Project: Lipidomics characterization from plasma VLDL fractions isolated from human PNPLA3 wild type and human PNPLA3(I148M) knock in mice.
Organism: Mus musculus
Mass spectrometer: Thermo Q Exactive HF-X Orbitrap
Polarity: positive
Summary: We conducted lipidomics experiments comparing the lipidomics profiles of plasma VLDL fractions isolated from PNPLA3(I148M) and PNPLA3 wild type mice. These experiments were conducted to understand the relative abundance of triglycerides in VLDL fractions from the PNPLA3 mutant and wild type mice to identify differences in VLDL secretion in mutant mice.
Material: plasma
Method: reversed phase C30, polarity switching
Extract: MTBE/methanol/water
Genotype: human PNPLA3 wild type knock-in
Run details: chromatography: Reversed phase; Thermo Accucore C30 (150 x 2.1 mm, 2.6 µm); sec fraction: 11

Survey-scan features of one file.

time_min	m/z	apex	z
12.34	254.125	2.0e5	-
12.34	665.603	1.9e5	-
12.34	741.553	1.7e5	-
12.34	242.035	1.7e5	-
12.34	215.176	1.3e5	-
12.34	335.219	1.1e5	-
12.36	739.597	3.7e5	1
12.36	506.513	1.2e5	-
12.36	227.212	1.1e5	-
12.36	409.255	1.1e5	-
12.36	321.265	1.0e5	-
12.38	774.254	1.9e5	1
12.38	645.498	1.4e5	-
12.38	496.385	1.1e5	-
12.39	732.550	2.8e5	1
12.39	294.228	1.3e5	-
12.39	295.249	1.2e5	-
12.40	730.683	2.5e5	-
12.40	466.375	1.2e5	-
12.40	266.139	1.1e5	-
12.40	222.171	1.0e5	-
12.42	227.175	2.7e5	-
12.42	393.339	2.1e5	-
12.42	218.108	1.3e5	-
12.42	291.254	1.3e5	-
12.44	209.165	1.1e5	-
12.45	764.521	1.6e5	-
12.45	257.172	1.6e5	-
12.48	457.277	1.9e5	-
12.48	231.135	1.2e5	-
12.48	689.525	1.1e5	-
12.48	253.177	1.0e5	-
12.51	277.202	1.2e5	-
12.51	240.190	1.0e5	-
12.52	343.045	1.3e5	-
12.54	256.191	1.5e5	-
12.54	251.125	1.2e5	-
12.55	329.029	1.7e5	-
12.55	369.298	1.4e5	-
12.55	338.218	1.2e5	-
12.57	804.553	1.5e5	-
12.57	216.146	1.1e5	-
12.58	223.192	2.2e5	-
12.58	229.105	1.2e5	-
12.58	313.162	1.2e5	-
12.58	258.156	1.1e5	-
12.62	215.079	2.2e5	-
12.62	329.193	1.8e5	-
12.63	341.266	2.8e5	-
12.63	293.209	1.2e5	-
12.63	478.482	1.1e5	-
12.64	512.301	1.3e5	-
12.64	295.249	1.1e5	-
12.64	207.149	1.0e5	-
12.64	238.166	1.0e5	-
12.66	251.223	1.4e5	-
12.66	297.167	1.2e5	-
12.66	365.193	1.0e5	-
12.67	601.472	1.4e5	-
12.67	345.047	1.1e5	-
12.69	266.148	1.2e5	-
12.69	265.091	1.1e5	-
12.70	353.936	1.3e5	-
12.72	651.567	2.2e5	1
12.72	497.425	1.6e5	-
12.72	231.120	1.5e5	-
12.72	254.169	1.0e5	-
12.72	240.171	1.0e5	-
12.73	280.097	1.2e5	-
12.73	240.190	1.1e5	-
12.73	265.177	1.0e5	-
12.75	221.176	1.7e5	-
12.75	306.031	1.3e5	-
12.75	283.213	1.2e5	-
12.75	240.153	1.2e5	-
12.75	328.285	9.9e4	-
12.76	291.254	1.1e5	-
12.76	393.339	1.1e5	-
12.76	353.230	1.0e5	-
12.78	235.155	2.2e5	-
12.79	780.553	2.5e5	1
12.79	237.134	1.7e5	-
12.79	405.126	1.5e5	-
12.79	305.029	1.2e5	-
12.79	219.086	1.2e5	-
12.79	432.238	1.1e5	-
12.79	285.298	1.0e5	-
12.82	475.463	1.0e5	-
12.84	381.340	1.1e5	-
12.84	271.176	1.0e5	-
12.84	321.204	1.0e5	-
12.85	227.187	2.2e5	-
12.85	699.640	1.9e5	-
12.85	260.135	1.6e5	-
12.85	323.219	1.2e5	-
12.85	295.213	1.1e5	-
12.85	225.196	1.0e5	-
12.86	254.161	1.6e5	-
12.86	239.080	1.3e5	-
12.86	230.175	1.1e5	-
12.86	409.372	1.1e5	-
12.86	305.157	1.0e5	-
12.88	229.166	1.8e5	-
12.88	793.546	1.7e5	-
12.88	277.069	1.5e5	-
12.88	240.190	1.1e5	-
12.89	687.443	3.3e5	-
12.89	778.555	1.5e5	-
12.89	730.683	1.3e5	-
12.89	215.175	1.2e5	-
12.91	269.161	1.6e5	-
12.91	700.640	1.4e5	-
12.91	356.285	1.2e5	-
12.91	294.939	1.2e5	-
12.91	275.277	1.1e5	-
12.92	736.507	4.3e5	-
12.92	833.571	3.3e5	1
12.92	819.555	2.4e5	-
12.92	750.525	1.3e5	-
12.92	356.909	1.2e5	-
12.92	263.187	1.2e5	-
12.92	277.202	1.1e5	-
12.94	792.543	2.7e5	-
12.94	701.410	2.6e5	-
12.94	533.541	1.6e5	-
12.95	708.512	4.1e5	1
12.95	777.553	1.9e5	-
12.95	351.330	1.8e5	-
12.95	722.502	1.6e5	-
12.95	629.503	1.3e5	-
12.95	293.270	1.2e5	-
12.95	337.138	1.1e5	-
12.95	261.196	1.0e5	-
12.95	345.047	1.0e5	-
12.97	722.529	2.1e5	-
12.97	220.935	1.2e5	-
12.98	328.254	2.7e5	-
12.98	283.188	1.4e5	-
13.00	249.171	1.5e5	-
13.00	255.145	1.1e5	-
13.03	737.510	2.0e5	-
13.03	243.109	1.9e5	-
13.03	207.149	1.2e5	-
13.03	506.513	1.0e5	-
13.04	776.547	3.8e5	-
13.04	765.539	1.8e5	-
13.04	297.203	1.5e5	-
13.04	683.490	1.4e5	-
13.04	255.075	1.2e5	-
13.06	307.249	1.4e5	-
13.06	267.193	1.2e5	-
13.06	231.135	1.2e5	-
13.07	837.592	4.3e5	1
13.07	721.508	3.1e5	-
13.07	283.224	2.0e5	-
13.07	734.511	1.6e5	-
13.07	338.217	1.2e5	-
13.08	204.117	1.7e5	-
13.08	309.203	1.4e5	-
13.11	725.689	3.9e5	-
13.11	749.524	3.2e5	-
13.11	733.507	2.7e5	-
13.11	726.612	2.3e5	-
13.11	761.681	2.3e5	-
13.11	381.150	2.3e5	-
13.11	740.577	2.0e5	-
13.11	313.162	1.7e5	-
13.11	301.488	1.5e5	-
13.11	542.427	1.3e5	-
13.13	797.651	4.5e5	-
13.13	844.587	4.0e5	-
13.13	753.993	3.9e5	-
13.13	331.032	2.1e5	-
13.13	385.293	1.7e5	-
13.13	309.167	1.7e5	-
13.13	244.141	1.6e5	-
13.13	214.050	1.4e5	-
13.14	772.586	4.2e5	2
13.14	224.969	3.7e5	-
13.14	1140.906	3.6e5	-
13.14	911.572	3.5e5	-
13.14	891.653	2.9e5	-
13.14	319.173	2.9e5	-
13.14	396.284	2.8e5	-
13.14	223.070	2.6e5	-
13.14	875.757	2.1e5	-
13.14	717.614	1.7e5	-
13.14	265.091	1.7e5	-
13.14	337.161	1.3e5	-
13.16	261.066	4.6e5	-
13.16	791.567	3.9e5	-
13.16	353.155	2.7e5	-
13.16	226.012	2.6e5	-
13.16	466.405	2.4e5	-
13.16	745.692	2.3e5	-
13.16	313.198	2.0e5	-
13.16	279.106	1.9e5	-
13.17	512.302	1.9e5	-
13.17	211.093	1.7e5	-
13.19	743.677	3.3e5	-
